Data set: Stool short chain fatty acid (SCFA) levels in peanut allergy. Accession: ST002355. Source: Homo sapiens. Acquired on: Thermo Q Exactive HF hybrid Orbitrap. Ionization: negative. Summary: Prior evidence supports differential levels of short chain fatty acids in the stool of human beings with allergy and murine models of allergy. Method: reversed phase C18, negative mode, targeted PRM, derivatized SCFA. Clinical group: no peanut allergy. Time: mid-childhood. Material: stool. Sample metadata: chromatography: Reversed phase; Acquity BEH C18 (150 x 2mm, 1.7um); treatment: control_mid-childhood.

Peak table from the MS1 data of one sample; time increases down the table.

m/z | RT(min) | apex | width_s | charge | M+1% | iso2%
190.9464 | 7.47 | 9.9e3 | 50 | - | - | -
351.1308 | 7.47 | 6.8e3 | 1 | - | - | -
196.9210 | 7.47 | 6.5e3 | 7 | - | - | -
175.0601 | 7.47 | 6.6e3 | 16 | - | - | -
182.8957 | 7.48 | 7.5e3 | 12 | - | - | -
376.1035 | 7.48 | 2.0e4 | 3 | - | - | -
365.1601 | 7.48 | 1.7e4 | 4 | - | - | -
359.1131 | 7.49 | 1.7e4 | 3 | - | - | -
349.0844 | 7.49 | 1.3e4 | 2 | - | - | -
186.1126 | 7.49 | 7.5e3 | 3 | - | - | -
190.8875 | 7.49 | 7.3e3 | 7 | - | - | -
393.1715 | 7.49 | 6.5e3 | 7 | - | - | -
199.0016 | 7.49 | 6.4e3 | 5 | - | - | -
188.9322 | 7.50 | 8.6e3 | 22 | - | - | -
197.9222 | 7.50 | 7.1e3 | 12 | - | - | -
319.8887 | 7.50 | 7.0e3 | 29 | - | - | -
160.9142 | 7.50 | 1.3e4 | 5 | - | - | -
432.8648 | 7.50 | 7.3e3 | 15 | - | - | -
189.8697 | 7.50 | 7.1e3 | 11 | - | - | -
301.9179 | 7.51 | 1.5e4 | 68 | - | - | -
378.1668 | 7.51 | 7.9e3 | 2 | - | - | -
265.9274 | 7.51 | 6.7e3 | 6 | - | - | -
215.0091 | 7.52 | 2.3e4 | 4 | - | - | -
283.1006 | 7.52 | 1.8e4 | 14 | - | - | -
319.1659 | 7.52 | 7.4e3 | 2 | - | - | -
174.9960 | 7.52 | 1.9e4 | 9 | - | - | -
181.0154 | 7.52 | 1.1e4 | 18 | - | - | -
235.9899 | 7.52 | 8.6e3 | 17 | - | - | -
256.8946 | 7.52 | 8.2e3 | 39 | - | - | -
411.8544 | 7.53 | 6.4e3 | 12 | - | - | -
203.1473 | 7.54 | 1.3e4 | 3 | - | - | -
174.0010 | 7.54 | 8.7e3 | 65 | - | - | -
325.9008 | 7.55 | 1.1e4 | 65 | - | - | -
234.1575 | 7.55 | 6.8e3 | 10 | - | - | -
240.9242 | 7.55 | 6.6e3 | 2 | - | - | -
183.9135 | 7.56 | 6.5e3 | 14 | - | - | -
379.1558 | 7.56 | 7.3e3 | 6 | - | - | -
295.8814 | 7.56 | 6.5e3 | 18 | - | - | -
196.0243 | 7.56 | 9.2e3 | 6 | - | - | -
283.1184 | 7.56 | 6.5e3 | 3 | - | - | -
208.0356 | 7.57 | 1.4e4 | 3 | - | - | -
194.9456 | 7.57 | 7.6e3 | 12 | - | - | -
378.1669 | 7.57 | 7.9e3 | 2 | - | - | -
160.9141 | 7.58 | 1.5e4 | 1 | - | - | -
274.9599 | 7.58 | 6.9e3 | 16 | - | - | -
343.8932 | 7.58 | 6.8e3 | 5 | - | - | -
324.9422 | 7.58 | 6.6e3 | 6 | - | - | -
373.9047 | 7.58 | 6.6e3 | 11 | - | - | -
200.9972 | 7.59 | 6.7e3 | 5 | - | - | -
385.1324 | 7.59 | 6.7e3 | 19 | - | - | -
177.9046 | 7.60 | 8.3e3 | 20 | - | - | -
398.8861 | 7.60 | 6.7e3 | 12 | - | - | -
165.8933 | 7.60 | 1.6e4 | 52 | - | - | -
160.9140 | 7.60 | 1.2e4 | 1 | - | - | -
170.8322 | 7.60 | 9.2e3 | 58 | - | - | -
180.0405 | 7.61 | 7.2e3 | 21 | - | - | -
328.1302 | 7.61 | 9.0e3 | 9 | - | - | -
213.1125 | 7.61 | 8.8e3 | 42 | - | - | -
365.0400 | 7.62 | 7.9e3 | 3 | - | - | -
164.0455 | 7.62 | 7.5e3 | 28 | - | - | -
259.0132 | 7.62 | 7.2e3 | 3 | - | - | -
182.8957 | 7.62 | 6.6e3 | 7 | - | - | -
174.9962 | 7.62 | 1.6e4 | 9 | - | - | -
242.8742 | 7.62 | 9.7e3 | 7 | - | - | -
196.9210 | 7.62 | 7.9e3 | 19 | - | - | -
225.9150 | 7.62 | 7.5e3 | 23 | - | - | -
209.0787 | 7.62 | 7.2e3 | 16 | - | - | -
238.8894 | 7.62 | 6.7e3 | 14 | - | - | -
395.1142 | 7.62 | 6.4e3 | 6 | - | - | -
400.9090 | 7.63 | 8.3e3 | 44 | - | - | -
369.8606 | 7.63 | 7.0e3 | 5 | - | - | -
437.8481 | 7.63 | 6.9e3 | 17 | - | - | -
160.9140 | 7.64 | 1.3e4 | 3 | - | - | -
181.9309 | 7.65 | 8.2e3 | 39 | - | - | -
244.9597 | 7.65 | 7.1e3 | 31 | - | - | -
313.0940 | 7.65 | 1.3e4 | 6 | - | - | -
223.9015 | 7.65 | 1.1e4 | 9 | - | - | -
366.9302 | 7.66 | 7.3e3 | 20 | - | - | -
214.1441 | 7.66 | 6.7e3 | 2 | - | - | -
155.8730 | 7.66 | 6.8e3 | 2 | - | - | -
200.1284 | 7.67 | 7.7e3 | 61 | - | - | -
283.1184 | 7.67 | 6.5e3 | 5 | - | - | -
289.0926 | 7.67 | 1.7e4 | 16 | - | - | -
166.0135 | 7.67 | 7.2e3 | 3 | - | - | -
236.0957 | 7.68 | 7.2e3 | 4 | - | - | -
312.8847 | 7.68 | 6.9e3 | 13 | - | - | -
192.0293 | 7.69 | 1.3e4 | 4 | - | - | -
265.9274 | 7.69 | 7.0e3 | 2 | - | - | -
267.8476 | 7.69 | 1.6e4 | 61 | - | - | -
160.9143 | 7.69 | 1.4e4 | 8 | - | - | -
156.0654 | 7.69 | 7.3e3 | 19 | - | - | -
231.1596 | 7.69 | 6.8e3 | 6 | - | - | -
228.9935 | 7.70 | 1.4e4 | 58 | - | - | -
324.9422 | 7.70 | 7.4e3 | 8 | - | - | -
210.9828 | 7.70 | 6.9e3 | 13 | - | - | -
430.9279 | 7.70 | 6.8e3 | 15 | - | - | -
165.9295 | 7.70 | 6.8e3 | 10 | - | - | -
295.8814 | 7.70 | 6.5e3 | 3 | - | - | -
204.9659 | 7.70 | 6.8e3 | 10 | - | - | -
352.9118 | 7.70 | 6.6e3 | 7 | - | - | -
343.8932 | 7.70 | 6.4e3 | 7 | - | - | -
198.9218 | 7.71 | 7.5e3 | 13 | - | - | -
174.9141 | 7.71 | 1.7e4 | 15 | - | - | -
305.9172 | 7.71 | 9.8e3 | 48 | - | - | -
177.9046 | 7.71 | 7.1e3 | 4 | - | - | -
222.0514 | 7.72 | 1.5e4 | 4 | - | - | -
311.1497 | 7.72 | 1.2e4 | 7 | - | - | -
279.9543 | 7.72 | 7.4e3 | 25 | - | - | -
287.0440 | 7.72 | 1.5e4 | 3 | - | - | -
223.0277 | 7.72 | 8.8e3 | 3 | - | - | -
310.8619 | 7.72 | 6.6e3 | 2 | - | - | -
190.8875 | 7.72 | 6.5e3 | 22 | - | - | -
241.0384 | 7.73 | 1.3e4 | 2 | - | - | -
292.9865 | 7.73 | 8.7e3 | 28 | - | - | -
369.8605 | 7.73 | 6.8e3 | 3 | - | - | -
297.0798 | 7.73 | 2.3e4 | 16 | - | - | -
182.9876 | 7.73 | 1.7e4 | 51 | - | - | -
247.8897 | 7.73 | 8.0e3 | 14 | - | - | -
369.1374 | 7.74 | 6.6e3 | 9 | - | - | -
283.0681 | 7.74 | 9.9e3 | 4 | - | - | -
313.8802 | 7.75 | 7.4e3 | 10 | - | - | -
168.9479 | 7.75 | 7.8e3 | 19 | - | - | -
282.9494 | 7.75 | 7.1e3 | 4 | - | - | -
255.1234 | 7.76 | 6.6e3 | 2 | - | - | -
295.8814 | 7.76 | 6.5e3 | 12 | - | - | -
181.0163 | 7.77 | 9.2e3 | 10 | - | - | -
411.1094 | 7.77 | 6.5e3 | 12 | - | - | -
183.0265 | 7.78 | 7.4e3 | 44 | - | - | -
209.9182 | 7.79 | 8.6e3 | 35 | - | - | -
411.8544 | 7.79 | 8.2e3 | 20 | - | - | -
437.8481 | 7.79 | 8.0e3 | 11 | - | - | -
247.8897 | 7.80 | 6.4e3 | 5 | - | - | -
257.1391 | 7.80 | 1.6e4 | 27 | - | - | -
407.1206 | 7.80 | 8.9e3 | 2 | - | - | -
189.1123 | 7.80 | 7.7e3 | 22 | - | - | -
303.1850 | 7.80 | 6.6e3 | 2 | - | - | -
174.9971 | 7.81 | 1.4e4 | 8 | - | - | -
185.9679 | 7.81 | 9.1e3 | 4 | - | - | -
197.9223 | 7.81 | 6.9e3 | 13 | - | - | -
365.1772 | 7.82 | 1.1e4 | 2 | - | - | -
159.9807 | 7.82 | 8.3e3 | 40 | - | - | -
284.0708 | 7.82 | 7.3e3 | 3 | - | - | -
154.9893 | 7.83 | 7.8e3 | 11 | - | - | -
329.1062 | 7.83 | 2.6e4 | 9 | - | - | -
171.1016 | 7.83 | 1.4e4 | 30 | - | - | -
339.1267 | 7.83 | 1.4e4 | 13 | - | - | -
160.9142 | 7.83 | 1.3e4 | 5 | - | - | -
176.8831 | 7.84 | 8.8e3 | 35 | - | - | -
241.1077 | 7.84 | 8.2e3 | 34 | - | - | -
227.1283 | 7.84 | 7.5e3 | 4 | - | - | -
209.0118 | 7.84 | 7.2e3 | 21 | - | - | -
282.9494 | 7.84 | 6.7e3 | 5 | - | - | -
174.9968 | 7.84 | 1.4e4 | 2 | - | - | -
225.9151 | 7.84 | 8.3e3 | 15 | - | - | -
237.9555 | 7.84 | 7.9e3 | 16 | - | - | -
189.8698 | 7.84 | 7.2e3 | 11 | - | - | -
183.9136 | 7.84 | 6.3e3 | 6 | - | - | -
341.1060 | 7.85 | 1.5e4 | 13 | - | - | -
227.9661 | 7.85 | 1.3e4 | 16 | - | - | -
180.9290 | 7.85 | 1.1e4 | 25 | - | - | -
425.1251 | 7.85 | 9.2e3 | 11 | - | - | -
432.8648 | 7.85 | 7.1e3 | 21 | - | - | -
343.8933 | 7.85 | 6.7e3 | 9 | - | - | -
409.1301 | 7.85 | 6.6e3 | 3 | - | - | -
352.9118 | 7.85 | 7.7e3 | 8 | - | - | -
197.8071 | 7.85 | 6.6e3 | 7 | - | - | -
398.8862 | 7.85 | 6.5e3 | 17 | - | - | -
175.0601 | 7.86 | 6.4e3 | 11 | - | - | -
395.1142 | 7.87 | 9.4e3 | 9 | - | - | -
316.0702 | 7.87 | 8.1e3 | 3 | - | - | -
160.9344 | 7.87 | 8.0e3 | 22 | - | - | -
322.8928 | 7.87 | 7.2e3 | 4 | - | - | -
286.0790 | 7.87 | 1.1e4 | 3 | - | - | -
342.1458 | 7.87 | 8.0e3 | 14 | - | - | -
280.9379 | 7.87 | 7.3e3 | 3 | - | - | -
296.1076 | 7.87 | 2.9e4 | 3 | - | - | -
343.0894 | 7.87 | 2.1e4 | 3 | - | - | -
202.1158 | 7.87 | 2.0e4 | 10 | - | - | -
313.0979 | 7.87 | 1.9e4 | 3 | - | - | -
298.1293 | 7.87 | 1.6e4 | 12 | - | - | -
358.1409 | 7.87 | 1.4e4 | 11 | - | - | -
279.0732 | 7.87 | 9.4e3 | 3 | - | - | -
249.0740 | 7.87 | 6.8e3 | 9 | - | - | -
355.1947 | 7.87 | 6.5e3 | 3 | - | - | -
393.1716 | 7.88 | 1.1e4 | 21 | - | - | -
165.9296 | 7.88 | 6.5e3 | 13 | - | - | -
312.8847 | 7.89 | 8.3e3 | 8 | - | - | -
426.8479 | 7.89 | 6.7e3 | 8 | - | - | -
247.0832 | 7.89 | 1.5e4 | 3 | - | - | -
411.8933 | 7.89 | 7.9e3 | 13 | - | - | -
310.0791 | 7.89 | 7.0e3 | 2 | - | - | -
315.1600 | 7.90 | 9.4e3 | 2 | - | - | -
324.9422 | 7.90 | 6.4e3 | 15 | - | - | -
293.0890 | 7.90 | 1.3e4 | 3 | - | - | -
177.9046 | 7.90 | 6.6e3 | 10 | - | - | -
242.8745 | 7.91 | 1.0e4 | 3 | - | - | -
328.1302 | 7.92 | 1.3e4 | 10 | - | - | -
291.0824 | 7.92 | 1.2e4 | 9 | - | - | -
358.1773 | 7.92 | 1.0e4 | 11 | - | - | -
166.0134 | 7.92 | 6.7e3 | 3 | - | - | -
